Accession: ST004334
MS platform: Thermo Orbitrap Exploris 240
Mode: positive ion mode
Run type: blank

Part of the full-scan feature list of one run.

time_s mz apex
746 338.869 5.3e3
746 227.200 5.2e3
748 283.185 7.1e3
750 286.936 1.8e4
750 300.216 9.3e3
750 369.227 5.8e3
750 304.124 5.4e3
750 200.183 5.3e3
750 272.095 4.9e3
750 243.972 3.9e3
752 140.126 3.6e4
752 183.149 3.0e4
752 223.191 2.2e4
752 274.153 1.7e4
752 327.188 1.6e4
752 251.223 1.2e4
752 144.979 1.2e4
752 140.107 1.1e4
752 260.082 1.0e4
752 328.200 9.2e3
752 186.167 8.5e3
752 255.111 7.2e3
752 328.158 6.4e3
752 496.420 4.8e3
752 311.163 4.3e3
754 259.122 9.8e3
754 303.168 6.9e3
754 570.457 4.6e3
756 272.138 1.0e5
756 197.128 1.1e4
756 214.064 7.7e3
756 364.866 7.1e3
756 368.928 5.1e3
756 346.903 4.8e3
758 392.900 8.5e3
758 310.235 8.4e3
758 275.095 7.3e3
758 300.885 6.8e3
758 233.088 6.8e3
758 248.095 6.5e3
758 319.132 6.0e3
758 233.107 5.7e3
758 312.362 5.1e3
758 289.257 5.1e3
760 206.138 8.0e4
760 132.076 1.3e4
760 304.284 5.2e3
762 272.113 1.2e5
762 227.127 9.8e3
762 289.071 6.8e3
762 349.074 6.0e3
762 226.180 5.9e3
762 238.180 5.0e3
762 291.071 4.4e3
764 190.143 4.0e4
764 158.585 8.5e3
764 144.986 7.7e3
764 243.133 5.2e3
764 189.052 4.7e3
766 261.110 9.0e3
766 344.891 7.2e3
766 404.953 4.7e3
768 195.126 7.8e4
768 247.058 5.5e4
768 413.266 1.2e4
768 477.299 1.1e4
768 370.919 9.7e3
768 147.091 5.9e3
768 438.378 4.9e3
768 315.253 4.8e3
768 348.220 4.7e3
770 195.117 4.3e4
770 262.134 2.6e4
770 246.074 2.3e4
770 157.079 1.4e4
770 209.138 5.8e3
773 294.173 3.7e4
773 202.993 7.2e3
775 324.183 4.6e4
775 157.088 1.1e4
775 324.921 7.5e3
775 198.950 5.4e3
775 314.178 5.4e3
775 223.117 5.2e3
777 305.157 1.1e5
777 349.183 2.3e4
777 179.034 1.2e4
777 332.188 9.9e3
777 310.904 7.2e3
777 564.359 6.6e3
777 393.209 6.4e3
777 253.175 6.2e3
777 316.920 5.8e3
777 356.913 5.3e3
779 162.008 9.7e4
779 227.659 9.6e4
779 164.006 4.3e4
779 227.656 3.7e4
779 239.155 3.0e4
779 328.205 1.6e4
779 268.893 1.5e4
779 438.251 1.2e4
779 195.135 7.7e3
779 151.100 7.0e3
779 358.880 5.5e3
779 341.228 5.2e3
779 552.214 4.8e3
781 157.974 8.1e4
781 280.954 7.5e3
781 260.871 6.9e3
781 136.949 5.3e3
781 268.947 5.3e3
781 350.199 5.3e3
783 181.028 6.4e4
783 202.921 2.3e4
783 244.932 1.8e4
783 216.016 1.1e4
783 204.939 9.7e3
783 205.993 7.7e3
783 374.858 7.4e3
785 121.966 1.3e5
785 159.970 2.4e4
785 240.918 1.6e4
785 262.981 1.6e4
785 176.996 1.5e4
785 148.096 1.2e4
785 228.954 1.2e4
785 318.900 1.1e4
785 239.161 1.1e4
785 250.949 1.0e4
785 126.022 9.3e3
785 324.158 8.0e3
785 286.996 7.7e3
785 283.186 6.9e3
785 273.167 6.0e3
785 279.126 6.0e3
785 270.965 5.6e3
785 350.896 5.2e3
785 302.974 5.0e3
785 200.164 4.7e3
787 506.278 3.4e4
787 178.122 1.2e4
787 194.900 1.1e4
787 478.283 1.1e4
787 326.197 9.6e3
787 220.970 7.7e3
787 188.961 7.1e3
787 310.957 5.0e3
789 352.215 1.7e4
789 138.968 1.4e4
789 186.943 1.2e4
789 148.060 1.1e4
789 300.215 1.0e4
789 308.886 7.4e3
789 177.980 7.0e3
789 151.100 6.6e3
789 156.990 5.3e3
789 292.908 5.3e3
789 259.190 5.3e3
789 204.138 4.8e3
789 308.207 4.4e3
790 239.141 2.8e4
790 175.985 2.3e4
790 306.160 1.2e4
790 193.039 6.3e3
790 351.158 5.9e3
790 280.162 5.3e3
792 165.051 1.3e5
792 283.171 1.5e4
792 288.087 8.4e3
792 130.050 8.1e3
792 125.025 7.2e3
792 172.169 5.6e3
792 344.209 5.5e3
792 236.911 5.3e3
794 182.066 2.4e4
794 275.137 1.0e4
794 175.096 8.3e3
794 300.216 8.3e3
794 329.184 6.7e3
794 184.888 6.4e3
794 189.178 6.2e3
794 192.888 4.9e3
796 273.122 7.5e4
796 237.944 3.0e4
796 275.117 2.6e4
796 167.048 1.5e4
796 325.187 6.7e3
798 277.107 3.1e4
798 239.141 2.8e4
798 198.043 1.7e4
798 312.105 1.3e4
798 204.159 9.7e3
798 276.149 5.5e3
798 200.128 5.3e3
798 300.183 4.5e3
800 217.038 1.4e4
800 165.000 7.9e3
800 194.917 6.0e3
802 164.920 1.1e5
